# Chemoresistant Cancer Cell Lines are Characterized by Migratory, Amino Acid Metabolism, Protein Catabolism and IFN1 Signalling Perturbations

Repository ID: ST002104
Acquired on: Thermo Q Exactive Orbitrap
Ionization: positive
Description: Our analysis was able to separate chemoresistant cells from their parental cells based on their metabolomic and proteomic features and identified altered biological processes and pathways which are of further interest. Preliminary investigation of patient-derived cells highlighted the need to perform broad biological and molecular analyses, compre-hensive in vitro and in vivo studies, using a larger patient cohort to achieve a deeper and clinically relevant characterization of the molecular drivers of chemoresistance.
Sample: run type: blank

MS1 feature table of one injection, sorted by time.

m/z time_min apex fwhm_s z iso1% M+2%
127.075 25.32 7.6e4 10 - - -
344.228 25.32 6.3e4 17 - - -
130.933 25.33 8.8e4 15 - - -
185.118 25.33 8.7e4 17 - - -
202.922 25.33 8.2e4 6 - - -
232.118 25.35 7.4e4 9 - - -
157.086 25.35 6.5e4 8 - - -
252.144 25.35 6.0e4 9 - - -
256.165 25.36 8.7e4 9 - - -
173.117 25.36 7.7e4 12 - - -
146.933 25.36 7.6e4 48 - - -
299.713 25.36 7.6e4 6 - - -
111.044 25.36 5.6e4 4 - - -
91.938 25.36 5.4e4 10 - - -
139.969 25.38 1.9e5 66 - - -
212.140 25.38 1.3e5 9 - - -
303.829 25.38 8.6e4 11 - - -
155.107 25.38 8.2e4 5 - - -
221.117 25.40 1.1e5 18 - - -
204.123 25.40 9.6e4 15 - - -
132.065 25.40 9.4e4 58 - - -
217.916 25.40 8.5e4 35 - - -
133.968 25.40 7.9e4 11 - - -
188.128 25.41 9.3e4 41 - - -
279.159 25.41 7.8e4 11 - - -
140.981 25.43 4.2e5 132 - - -
144.967 25.43 2.7e5 15 - - -
122.970 25.43 1.5e5 12 - - -
164.092 25.43 1.4e5 48 - - -
160.916 25.43 1.4e5 8 - - -
608.383 25.43 1.1e5 12 - - -
227.187 25.43 1.0e5 25 - - -
331.813 25.43 8.5e4 23 - - -
134.081 25.43 7.1e4 9 - - -
107.070 25.43 6.8e4 7 - - -
137.950 25.43 6.4e4 9 - - -
176.924 25.44 9.1e4 29 - - -
166.050 25.44 8.5e4 8 - - -
92.058 25.44 6.5e4 22 - - -
520.333 25.47 7.9e4 10 - - -
